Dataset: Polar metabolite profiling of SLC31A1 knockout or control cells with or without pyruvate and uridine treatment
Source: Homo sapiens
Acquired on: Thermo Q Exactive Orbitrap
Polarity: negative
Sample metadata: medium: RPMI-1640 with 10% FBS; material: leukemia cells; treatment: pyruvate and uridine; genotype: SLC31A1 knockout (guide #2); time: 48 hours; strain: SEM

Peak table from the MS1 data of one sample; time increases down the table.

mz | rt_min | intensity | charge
353.054 | 11.78 | 2.2e5 | -
407.028 | 11.78 | 2.1e5 | -
78.959 | 11.78 | 1.9e5 | -
347.026 | 11.78 | 1.8e5 | -
511.075 | 11.78 | 1.8e5 | -
154.948 | 11.78 | 1.7e5 | -
259.985 | 11.78 | 1.7e5 | -
458.903 | 11.78 | 1.7e5 | -
273.006 | 11.78 | 1.6e5 | -
423.023 | 11.78 | 1.6e5 | -
233.030 | 11.78 | 1.6e5 | -
424.054 | 11.78 | 1.5e5 | -
362.051 | 11.78 | 1.5e5 | -
261.025 | 11.78 | 1.4e5 | -
237.025 | 11.78 | 1.2e5 | -
363.057 | 11.78 | 1.1e5 | -
463.986 | 11.78 | 1.0e5 | -
390.037 | 11.78 | 9.8e4 | -
449.058 | 11.78 | 8.7e4 | -
350.976 | 11.78 | 8.5e4 | -
197.976 | 11.81 | 4.1e5 | -
168.984 | 11.81 | 2.4e5 | -
119.035 | 11.81 | 2.1e5 | -
123.994 | 11.81 | 1.8e5 | -
112.012 | 11.81 | 9.2e4 | -
229.036 | 11.81 | 8.6e4 | -
443.021 | 11.83 | 3.2e5 | 1
153.986 | 11.83 | 1.5e5 | -
126.986 | 11.83 | 1.2e5 | -
123.986 | 11.83 | 1.1e5 | -
227.021 | 11.83 | 1.1e5 | -
300.036 | 11.83 | 1.1e5 | -
372.971 | 11.83 | 8.6e4 | -
503.981 | 11.83 | 8.2e4 | -
499.094 | 11.83 | 8.0e4 | -
336.064 | 11.83 | 7.4e4 | -
415.052 | 11.83 | 7.2e4 | -
244.046 | 11.85 | 3.7e5 | -
136.994 | 11.86 | 1.3e6 | -
135.986 | 11.86 | 8.4e5 | -
154.003 | 11.86 | 7.6e5 | -
139.994 | 11.86 | 2.7e5 | -
98.490 | 11.86 | 2.6e5 | -
161.036 | 11.86 | 1.4e5 | -
126.989 | 11.86 | 1.3e5 | -
290.968 | 11.86 | 1.2e5 | -
227.202 | 11.86 | 1.2e5 | -
198.986 | 11.89 | 1.1e6 | -
125.007 | 11.89 | 6.9e5 | -
212.989 | 11.89 | 4.4e5 | -
107.991 | 11.89 | 4.1e5 | -
138.986 | 11.89 | 3.9e5 | -
294.994 | 11.89 | 2.3e5 | -
164.018 | 11.89 | 2.2e5 | -
351.058 | 11.89 | 1.8e5 | -
78.959 | 11.89 | 1.5e5 | -
167.989 | 11.89 | 1.5e5 | -
137.024 | 11.89 | 1.3e5 | -
309.965 | 11.89 | 1.2e5 | -
305.064 | 11.89 | 1.1e5 | -
419.084 | 11.89 | 1.1e5 | -
129.039 | 11.89 | 9.5e4 | -
387.057 | 11.89 | 8.7e4 | -
245.050 | 11.89 | 8.2e4 | -
302.984 | 11.89 | 8.0e4 | -
151.994 | 11.91 | 9.6e5 | -
110.991 | 11.91 | 8.7e5 | -
153.946 | 11.91 | 3.8e5 | -
198.063 | 11.91 | 3.0e5 | -
96.004 | 11.91 | 1.7e5 | -
229.959 | 11.91 | 1.4e5 | -
231.015 | 11.91 | 9.4e4 | -
310.989 | 11.91 | 9.2e4 | -
197.978 | 11.94 | 1.3e6 | -
333.047 | 11.94 | 1.3e6 | -
338.989 | 11.94 | 4.5e5 | 1
219.969 | 11.94 | 2.0e5 | -
185.009 | 11.94 | 1.7e5 | -
168.012 | 11.94 | 1.2e5 | -
471.100 | 11.94 | 1.2e5 | -
257.981 | 11.94 | 7.5e4 | -
226.018 | 11.96 | 6.0e5 | -
153.991 | 11.96 | 7.6e5 | -
197.972 | 11.96 | 2.3e5 | -
154.050 | 11.96 | 1.8e5 | -
198.008 | 11.96 | 1.4e5 | -
236.998 | 11.96 | 1.4e5 | -
583.117 | 11.96 | 1.2e5 | -
121.041 | 11.96 | 1.0e5 | -
107.995 | 11.96 | 8.0e4 | -
241.036 | 11.96 | 8.0e4 | -
421.063 | 11.98 | 4.2e5 | 1
169.992 | 11.99 | 1.5e6 | 1
80.965 | 11.99 | 1.1e6 | -
359.026 | 11.99 | 4.8e5 | 1
247.010 | 11.99 | 4.7e5 | 1
321.047 | 11.99 | 3.5e5 | 1
91.022 | 11.99 | 2.9e5 | -
131.035 | 11.99 | 1.5e5 | -
449.094 | 11.99 | 1.0e5 | -
115.076 | 11.99 | 1.0e5 | -
495.080 | 11.99 | 1.0e5 | -
604.071 | 12.01 | 1.1e5 | 1
210.973 | 12.01 | 1.3e5 | -
201.040 | 12.01 | 1.2e5 | -
146.018 | 12.01 | 1.1e5 | -
337.059 | 12.01 | 1.1e5 | -
205.035 | 12.01 | 1.1e5 | -
599.112 | 12.01 | 1.0e5 | -
112.012 | 12.01 | 1.0e5 | -
286.920 | 12.01 | 9.8e4 | -
171.103 | 12.01 | 9.8e4 | -
72.993 | 12.01 | 9.4e4 | -
153.991 | 12.04 | 4.5e5 | -
318.047 | 12.04 | 2.0e5 | -
134.047 | 12.04 | 1.3e5 | -
319.049 | 12.04 | 1.1e5 | -
516.965 | 12.04 | 1.1e5 | -
507.100 | 12.04 | 9.1e4 | -
647.087 | 12.04 | 8.9e4 | -
413.095 | 12.04 | 7.8e4 | -
126.020 | 12.06 | 1.2e5 | -
190.036 | 12.06 | 9.5e4 | -
171.030 | 12.06 | 8.2e4 | -
219.015 | 12.06 | 8.1e4 | -
538.085 | 12.06 | 7.6e4 | -
469.084 | 12.08 | 2.3e5 | -
453.089 | 12.09 | 7.5e5 | 1
362.042 | 12.09 | 5.4e5 | -
335.062 | 12.09 | 3.7e5 | -
364.041 | 12.09 | 2.4e5 | -
237.025 | 12.09 | 2.0e5 | -
481.978 | 12.09 | 1.9e5 | -
185.987 | 12.09 | 1.9e5 | -
357.047 | 12.09 | 1.3e5 | 1
189.021 | 12.09 | 1.2e5 | -
301.021 | 12.09 | 1.0e5 | -
155.018 | 12.09 | 8.7e4 | -
535.095 | 12.09 | 8.7e4 | -
493.064 | 12.09 | 8.4e4 | -
491.105 | 12.11 | 7.7e4 | 1
338.045 | 12.11 | 2.5e5 | -
263.041 | 12.11 | 2.1e5 | -
146.025 | 12.11 | 1.1e5 | -
485.023 | 12.11 | 1.0e5 | -
363.057 | 12.11 | 8.1e4 | -
140.035 | 12.11 | 8.0e4 | -
171.067 | 12.11 | 7.6e4 | -
461.058 | 12.13 | 7.9e5 | -
274.057 | 12.13 | 8.6e4 | -
154.004 | 12.14 | 2.6e5 | -
166.015 | 12.14 | 1.5e5 | -
150.002 | 12.14 | 9.6e4 | -
145.051 | 12.14 | 8.4e4 | -
173.009 | 12.17 | 1.4e6 | 1
287.041 | 12.17 | 1.6e5 | -
197.913 | 12.17 | 1.5e5 | -
286.068 | 12.17 | 9.5e4 | -
78.959 | 12.17 | 8.0e4 | -
304.079 | 12.19 | 2.9e5 | -
385.063 | 12.19 | 7.6e4 | -
75.009 | 12.19 | 4.8e5 | -
76.970 | 12.19 | 4.5e5 | -
71.014 | 12.19 | 1.9e5 | -
559.098 | 12.19 | 1.2e5 | 1
288.036 | 12.19 | 8.6e4 | -
439.074 | 12.19 | 7.9e4 | -
129.056 | 12.19 | 7.2e4 | -
257.031 | 12.21 | 2.9e5 | -
259.046 | 12.22 | 5.1e5 | 1
87.009 | 12.22 | 4.9e5 | -
212.003 | 12.22 | 3.6e5 | -
291.036 | 12.22 | 2.5e5 | -
267.072 | 12.22 | 2.5e5 | 1
112.988 | 12.22 | 2.3e5 | -
462.061 | 12.22 | 1.5e5 | -
247.046 | 12.22 | 1.2e5 | -
171.139 | 12.22 | 1.2e5 | -
219.051 | 12.22 | 1.2e5 | -
379.053 | 12.22 | 9.5e4 | -
420.047 | 12.24 | 7.9e4 | -
339.058 | 12.24 | 8.0e5 | 1
89.024 | 12.24 | 6.4e5 | -
421.043 | 12.24 | 3.0e5 | 1
465.091 | 12.24 | 7.6e4 | -
249.062 | 12.24 | 7.1e4 | -
565.105 | 12.27 | 1.1e5 | -
251.470 | 12.27 | 1.0e5 | -
251.041 | 12.27 | 7.9e4 | -
307.031 | 12.29 | 3.7e5 | 1
378.049 | 12.29 | 2.9e5 | -
345.047 | 12.29 | 7.9e4 | -
449.057 | 12.31 | 1.7e5 | -
431.048 | 12.31 | 1.6e5 | 1
99.009 | 12.32 | 6.5e5 | -
533.079 | 12.32 | 1.3e5 | -
389.073 | 12.34 | 7.5e4 | -
112.988 | 12.35 | 2.0e5 | -
403.052 | 12.35 | 1.5e5 | 1
383.047 | 12.37 | 2.6e5 | -
497.079 | 12.37 | 7.3e4 | -
154.003 | 12.37 | 1.3e5 | -
422.088 | 12.37 | 1.0e5 | -
257.982 | 12.39 | 8.9e4 | -
153.991 | 12.40 | 1.2e5 | -
341.016 | 12.40 | 8.3e4 | -
611.113 | 12.40 | 7.2e4 | -
249.025 | 12.42 | 1.7e5 | -
87.009 | 12.42 | 5.1e5 | -
141.019 | 12.42 | 1.9e5 | -
172.025 | 12.45 | 4.9e5 | -
312.037 | 12.45 | 4.2e5 | 1
117.986 | 12.45 | 1.3e5 | -
317.052 | 12.45 | 1.1e5 | -
463.074 | 12.45 | 8.5e4 | -
315.995 | 12.45 | 8.5e4 | -
216.015 | 12.47 | 1.5e6 | 1
129.039 | 12.47 | 7.9e4 | -
97.029 | 12.47 | 7.2e4 | -
391.053 | 12.49 | 1.3e5 | -
427.054 | 12.50 | 5.1e5 | -
451.074 | 12.50 | 2.9e5 | 1
371.026 | 12.50 | 2.2e5 | 1
426.058 | 12.50 | 1.2e5 | -
387.058 | 12.52 | 1.9e5 | -
125.024 | 12.52 | 3.0e5 | -
261.025 | 12.55 | 4.2e5 | -
89.024 | 12.58 | 6.7e5 | -
200.998 | 12.58 | 1.3e5 | -
152.035 | 12.58 | 7.3e4 | -
361.042 | 12.60 | 5.4e5 | -
353.037 | 12.60 | 2.8e5 | 1
112.988 | 12.60 | 2.3e5 | -
381.032 | 12.60 | 1.5e5 | -
567.123 | 12.60 | 8.8e4 | -
515.089 | 12.63 | 2.8e5 | -
309.047 | 12.63 | 1.5e5 | -
123.999 | 12.65 | 7.3e5 | -
364.991 | 12.65 | 2.9e5 | 1
257.982 | 12.65 | 2.9e5 | -
207.015 | 12.65 | 2.1e5 | -
391.033 | 12.65 | 1.6e5 | -
265.020 | 12.65 | 1.2e5 | -
153.990 | 12.65 | 9.3e4 | -
579.029 | 12.68 | 1.9e5 | 1
285.025 | 12.68 | 1.3e5 | 1
477.068 | 12.68 | 7.5e4 | -
187.966 | 12.70 | 4.2e5 | -
303.036 | 12.70 | 2.9e5 | -
143.976 | 12.70 | 1.9e5 | -
231.051 | 12.70 | 1.1e5 | -
154.004 | 12.70 | 8.2e4 | -
538.084 | 12.70 | 7.2e4 | -
369.009 | 12.72 | 1.2e5 | 1
229.977 | 12.73 | 2.9e5 | -
159.030 | 12.76 | 6.7e5 | 1
231.015 | 12.76 | 6.4e5 | 1
405.068 | 12.76 | 1.5e5 | -
166.999 | 12.76 | 7.3e4 | -
397.043 | 12.78 | 9.2e4 | -
245.030 | 12.78 | 3.2e5 | -
345.059 | 12.81 | 1.1e5 | -
189.041 | 12.81 | 1.0e5 | -
581.101 | 12.83 | 7.3e4 | -
169.014 | 12.83 | 6.3e5 | -
187.025 | 12.83 | 2.8e5 | -
162.894 | 12.83 | 9.6e4 | -
153.990 | 12.83 | 7.9e4 | -
219.015 | 12.86 | 2.4e5 | -
537.105 | 12.88 | 1.3e5 | 1
139.004 | 12.88 | 1.1e5 | -
379.033 | 12.90 | 1.9e5 | -
477.090 | 12.90 | 7.4e4 | 1
349.042 | 12.91 | 2.4e5 | 1
157.014 | 12.91 | 2.4e5 | -
257.982 | 12.91 | 2.2e5 | -
215.997 | 12.91 | 7.4e4 | -
154.003 | 12.91 | 7.2e4 | -
105.019 | 12.94 | 8.0e5 | -
80.965 | 12.94 | 7.4e5 | -
73.029 | 12.94 | 1.7e5 | -
210.986 | 12.94 | 1.3e5 | -
379.016 | 12.94 | 1.2e5 | -
124.988 | 12.94 | 9.1e4 | -
297.047 | 12.94 | 8.8e4 | 1
307.031 | 13.06 | 4.1e5 | 1
117.019 | 13.06 | 5.5e5 | -
292.978 | 13.06 | 1.4e5 | -
365.037 | 13.06 | 1.4e5 | 1
659.094 | 13.06 | 1.2e5 | -
293.052 | 13.06 | 1.2e5 | -
493.063 | 13.08 | 1.0e5 | -
128.007 | 13.09 | 2.3e5 | -
370.956 | 13.11 | 1.1e5 | -
140.983 | 13.12 | 1.6e5 | -
72.993 | 13.12 | 1.1e5 | -
367.053 | 13.14 | 2.2e5 | 1
319.031 | 13.19 | 4.7e5 | -
387.058 | 13.19 | 2.1e5 | -
112.988 | 13.22 | 1.9e5 | -
115.040 | 13.22 | 7.2e4 | -
343.031 | 13.24 | 1.0e5 | -
420.051 | 13.25 | 7.5e4 | -
265.020 | 13.27 | 7.5e4 | -
197.010 | 13.30 | 2.5e5 | 1
257.031 | 13.32 | 1.8e5 | -
419.047 | 13.32 | 4.2e5 | -
289.020 | 13.32 | 3.3e5 | 1
373.042 | 13.32 | 2.6e5 | -
479.068 | 13.32 | 1.9e5 | -
433.063 | 13.32 | 1.9e5 | -
345.059 | 13.32 | 1.3e5 | 1
533.079 | 13.32 | 1.3e5 | 1
487.073 | 13.32 | 1.1e5 | 1
284.041 | 13.32 | 9.2e4 | -
467.069 | 13.32 | 7.9e4 | -
240.052 | 13.34 | 5.8e5 | 1
663.117 | 13.34 | 1.0e5 | 1
89.024 | 13.35 | 6.0e5 | -
342.045 | 13.35 | 5.0e5 | 1
216.052 | 13.35 | 2.4e5 | -
159.528 | 13.35 | 2.2e5 | -
146.046 | 13.35 | 1.2e5 | -
364.027 | 13.35 | 1.0e5 | -
424.036 | 13.35 | 8.1e4 | 1
286.021 | 13.35 | 7.6e4 | -
275.041 | 13.37 | 1.4e6 | -
437.058 | 13.37 | 1.8e5 | 1
355.052 | 13.37 | 1.0e5 | 1
172.062 | 13.37 | 7.6e4 | -
435.079 | 13.43 | 2.3e5 | 1
227.020 | 13.43 | 1.9e5 | -
276.045 | 13.43 | 1.7e5 | -
331.031 | 13.53 | 3.9e5 | 1
273.025 | 13.53 | 2.5e5 | 1
112.988 | 13.53 | 1.9e5 | -
317.016 | 13.53 | 7.4e4 | -
259.010 | 13.61 | 2.0e5 | 1
370.042 | 13.63 | 7.5e4 | -
285.025 | 13.66 | 2.0e5 | -
393.031 | 13.66 | 1.2e5 | 1
153.113 | 13.66 | 7.3e4 | -
442.932 | 13.74 | 8.8e4 | 1
395.047 | 13.76 | 7.4e4 | 1
112.988 | 13.79 | 1.9e5 | -
170.010 | 13.79 | 1.8e5 | -
271.010 | 13.79 | 1.8e5 | 1
359.063 | 13.84 | 1.2e5 | -
275.041 | 13.92 | 7.0e5 | 1
541.068 | 13.92 | 1.2e5 | 1
105.019 | 14.04 | 7.3e5 | 1
195.087 | 14.07 | 2.9e5 | -
254.982 | 14.07 | 1.6e5 | -
131.083 | 14.10 | 7.5e5 | -
235.079 | 14.10 | 8.0e4 | -
183.113 | 14.12 | 6.8e5 | -
213.999 | 14.12 | 5.2e5 | -
138.094 | 14.12 | 1.4e5 | -
369.199 | 14.12 | 1.1e5 | -
445.063 | 14.12 | 9.8e4 | 1
156.078 | 14.12 | 7.6e4 | -
174.041 | 14.12 | 7.3e4 | -
178.060 | 14.17 | 1.4e5 | -
112.988 | 14.20 | 1.8e5 | -
405.068 | 14.20 | 9.1e4 | -
116.929 | 14.30 | 2.6e5 | -
194.906 | 14.35 | 2.5e5 | -
417.068 | 14.35 | 1.3e5 | -
507.063 | 14.45 | 9.8e4 | 1
117.019 | 14.51 | 4.5e5 | -
80.965 | 14.53 | 8.7e5 | -
105.019 | 14.53 | 7.2e5 | -
373.042 | 14.53 | 1.2e5 | -
254.982 | 14.56 | 9.2e4 | -
117.019 | 14.61 | 5.1e5 | -
213.982 | 14.64 | 7.2e5 | 1
112.988 | 14.64 | 2.3e5 | -
168.984 | 14.64 | 1.3e5 | -
366.971 | 14.66 | 1.3e5 | 1
322.981 | 14.66 | 1.2e5 | 1
212.973 | 14.66 | 8.8e4 | -
167.976 | 14.66 | 8.5e4 | -
117.019 | 14.72 | 4.4e5 | -
378.988 | 14.72 | 1.5e5 | -
432.943 | 14.72 | 8.5e4 | -
112.988 | 14.74 | 1.6e5 | -
444.948 | 14.77 | 1.1e5 | -
275.041 | 14.79 | 1.1e5 | 1
238.892 | 14.79 | 8.7e4 | -
198.954 | 14.95 | 1.1e5 | -
123.999 | 15.00 | 2.6e5 | -
382.966 | 15.00 | 1.1e5 | -
503.049 | 15.00 | 9.5e4 | 1
99.009 | 15.03 | 4.5e5 | -
335.008 | 15.07 | 1.2e5 | 1
141.002 | 15.08 | 1.5e5 | -
228.999 | 15.08 | 1.1e5 | -
111.009 | 15.18 | 5.4e5 | -
112.988 | 15.18 | 1.4e5 | -
479.068 | 15.21 | 1.1e5 | -
